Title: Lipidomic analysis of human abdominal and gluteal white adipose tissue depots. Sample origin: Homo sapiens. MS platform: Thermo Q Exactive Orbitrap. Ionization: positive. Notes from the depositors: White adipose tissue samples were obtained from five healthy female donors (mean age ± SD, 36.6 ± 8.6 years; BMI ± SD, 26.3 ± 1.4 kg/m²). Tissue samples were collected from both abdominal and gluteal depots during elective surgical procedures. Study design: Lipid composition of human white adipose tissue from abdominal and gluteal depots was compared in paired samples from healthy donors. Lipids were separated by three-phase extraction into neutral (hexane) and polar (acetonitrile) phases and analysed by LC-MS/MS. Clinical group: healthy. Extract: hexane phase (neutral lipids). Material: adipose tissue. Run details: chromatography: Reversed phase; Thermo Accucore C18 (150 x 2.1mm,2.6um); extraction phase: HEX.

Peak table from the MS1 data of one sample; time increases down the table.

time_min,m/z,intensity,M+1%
2.89,690.4585,1.3e5,-
2.89,480.1584,9.4e4,-
2.89,558.9049,7.4e4,-
2.89,508.1899,7.0e4,-
2.89,371.1020,5.6e4,-
2.89,485.1137,5.5e4,-
2.89,426.3249,5.3e4,-
2.89,297.0830,4.2e4,-
2.89,316.1548,3.1e4,-
2.94,463.1317,1.6e5,38
2.94,580.4156,9.8e4,-
2.94,536.8922,6.8e4,-
2.94,386.2904,5.9e4,-
2.94,398.1744,4.0e4,-
2.94,446.3486,3.7e4,-
2.98,544.3861,9.9e4,-
2.98,259.1330,3.9e4,-
2.98,287.1489,3.5e4,-
3.03,604.4432,2.7e5,-
3.03,323.2222,1.6e5,-
3.03,834.6152,6.5e4,-
3.03,450.3218,6.1e4,-
3.03,747.5669,5.5e4,-
3.03,422.2907,4.4e4,-
3.03,791.5931,3.6e4,-
3.03,358.8547,3.6e4,-
3.07,526.4324,5.4e5,28
3.07,358.3686,5.0e5,24
3.07,333.3004,1.6e5,-
3.07,294.8790,1.2e5,-
3.07,351.3306,6.9e4,-
3.11,560.4170,4.3e5,-
3.11,289.2742,1.3e5,-
3.11,500.3596,1.2e5,-
3.11,456.2308,6.4e4,-
3.11,314.3422,4.8e4,-
3.11,453.1670,3.9e4,-
3.11,725.6138,3.3e4,-
3.16,380.3379,4.2e5,22
3.16,363.3110,1.8e5,-
3.16,530.3703,1.2e5,-
3.16,372.0666,4.3e4,-
3.16,257.1000,4.2e4,-
3.20,330.3372,2.1e5,-
3.20,470.8533,5.8e4,-
3.20,299.3507,4.1e4,-
3.25,516.3907,6.5e5,30
3.25,482.4062,5.9e5,30
3.25,336.3113,5.1e5,21
3.25,319.2847,4.7e5,-
3.25,456.3328,1.5e5,-
3.25,313.3664,1.1e5,-
3.25,341.2691,8.4e4,-
3.25,576.3779,4.5e4,-
3.29,352.3216,1.2e5,-
3.29,356.3893,7.1e4,-
3.29,374.3034,7.1e4,-
3.29,492.8664,6.8e4,-
3.29,369.3845,5.9e4,-
3.29,513.0957,5.4e4,-
3.29,430.8546,5.1e4,-
3.34,284.3317,8.7e5,20
3.34,465.3626,3.0e5,-
3.34,773.5469,1.9e5,-
3.34,292.2850,8.6e4,-
3.34,659.5143,8.0e4,-
3.34,363.8711,7.1e4,-
3.34,298.2462,7.0e4,-
3.34,385.3793,5.8e4,-
3.34,331.3406,5.2e4,-
3.34,399.3586,4.1e4,-
3.34,306.2429,4.1e4,-
3.38,420.3328,7.1e5,27
3.38,275.2585,3.3e5,-
3.38,728.4886,2.2e5,-
3.38,700.4593,2.2e5,-
3.38,412.3063,1.6e5,-
3.38,746.5637,1.4e5,-
3.38,615.4876,1.0e5,-
3.38,320.3163,7.2e4,-
3.38,500.3957,6.7e4,-
3.38,429.1228,5.0e4,-
3.38,251.1646,4.9e4,-
3.38,792.6723,4.8e4,-
3.38,505.1290,4.7e4,-
3.38,668.4843,4.4e4,-
3.38,305.2472,4.2e4,-
3.38,847.7600,4.1e4,-
3.38,462.3309,4.1e4,-
3.42,702.4950,1.1e6,46
3.42,438.3799,7.8e5,26
3.42,472.3642,6.8e5,28
3.42,315.2326,6.5e5,-
3.42,267.1231,2.2e5,-
3.42,705.4148,1.6e5,-
3.42,378.3215,1.2e5,-
3.42,311.2565,1.1e5,-
3.47,703.5407,6.0e4,-
3.47,780.6717,4.8e4,-
3.47,374.0637,4.4e4,-
3.47,862.7864,3.8e4,-
3.51,337.2355,1.2e6,-
3.51,360.3115,8.1e5,-
3.51,332.2801,4.2e5,-
3.51,527.8692,4.2e4,-
3.51,325.2374,3.9e4,-
3.51,338.3422,3.8e4,-
3.51,333.3350,3.8e4,-
3.56,259.1909,1.2e5,-
3.56,656.3393,5.5e4,-
3.56,269.1752,4.8e4,-
3.60,428.3380,6.2e5,24
3.60,368.2801,1.0e5,-
3.60,427.3899,4.5e4,-
3.60,363.2528,3.7e4,-
3.65,394.3535,5.7e5,11
3.65,430.3901,2.1e5,-
3.65,485.3614,1.6e5,-
3.65,571.4619,1.3e5,-
3.65,427.3581,7.0e4,-
3.65,636.5571,5.2e4,-
3.69,328.3580,1.1e5,-
3.69,627.5403,5.4e4,-
3.74,654.3332,6.8e5,40
3.74,638.3099,6.8e4,-
3.74,672.5266,6.0e4,-
3.74,734.0213,5.5e4,-
3.74,479.2627,4.7e4,-
3.78,711.5060,1.1e5,-
3.78,683.3677,1.1e5,-
3.78,261.0929,3.8e4,-
3.83,377.3269,1.3e5,-
3.83,836.7358,5.8e4,-
3.83,373.2957,4.5e4,-
3.87,375.3224,3.8e5,21
3.87,384.3114,3.2e5,-
3.87,353.3422,2.3e5,-
3.87,398.4002,1.1e5,-
3.87,301.2936,1.1e5,-
3.87,446.3486,9.5e4,-
3.87,476.3596,6.1e4,-
3.87,486.3801,5.7e4,-
3.87,548.3474,5.6e4,-
3.87,400.2548,5.1e4,-
3.92,350.3271,3.3e5,-
3.92,682.3643,2.6e5,-
3.92,359.3720,1.3e5,-
3.92,628.5002,8.8e4,-
3.92,370.3689,6.6e4,-
3.92,484.4368,5.8e4,-
3.96,399.1787,5.5e5,-
3.96,256.2640,2.2e5,-
3.96,298.3474,1.8e5,-
3.96,429.2620,7.0e4,-
3.96,750.6256,5.1e4,-
3.96,670.5635,4.9e4,-
4.01,825.7739,4.8e4,-
4.01,358.8546,4.8e4,-
4.01,287.2222,4.5e4,-
4.01,725.6128,4.1e4,-
4.05,300.2902,4.8e5,-
4.05,317.2693,2.9e5,-
4.05,584.4738,1.4e5,45
4.05,374.0637,6.7e4,-
4.05,460.2941,4.9e4,-
4.09,358.3685,5.8e5,-
4.09,554.1773,4.4e5,53
4.09,371.1019,1.3e5,-
4.09,408.2862,7.3e4,-
4.09,336.1292,5.2e4,-
4.14,518.3702,2.3e5,-
4.14,400.1822,1.3e5,-
4.18,430.3901,1.8e5,-
4.18,305.9127,1.5e5,-
4.18,712.0080,1.0e5,-
4.18,733.5199,8.3e4,84
4.18,304.8961,8.0e4,-
4.18,340.3581,6.9e4,-
4.18,395.7904,6.5e4,-
4.18,420.2970,5.6e4,-
4.23,372.0667,6.3e4,-
4.23,259.1330,5.2e4,-
4.23,482.8563,4.9e4,-
4.23,640.5872,4.5e4,-
4.27,689.4932,1.8e5,60
4.27,497.4252,7.9e4,-
4.27,509.8759,5.7e4,-
4.27,338.3424,5.2e4,-
4.27,314.3423,5.1e4,-
4.27,270.2149,4.5e4,-
4.32,452.3955,3.3e5,28
4.32,392.2655,2.0e5,-
4.32,447.8471,4.7e4,-
4.36,667.4800,2.1e5,75
4.36,369.3846,6.0e4,-
4.36,453.2203,5.2e4,-
4.40,270.3160,1.0e5,-
4.40,385.3791,6.2e4,-
4.40,749.0404,5.6e4,-
4.45,459.2668,6.6e5,-
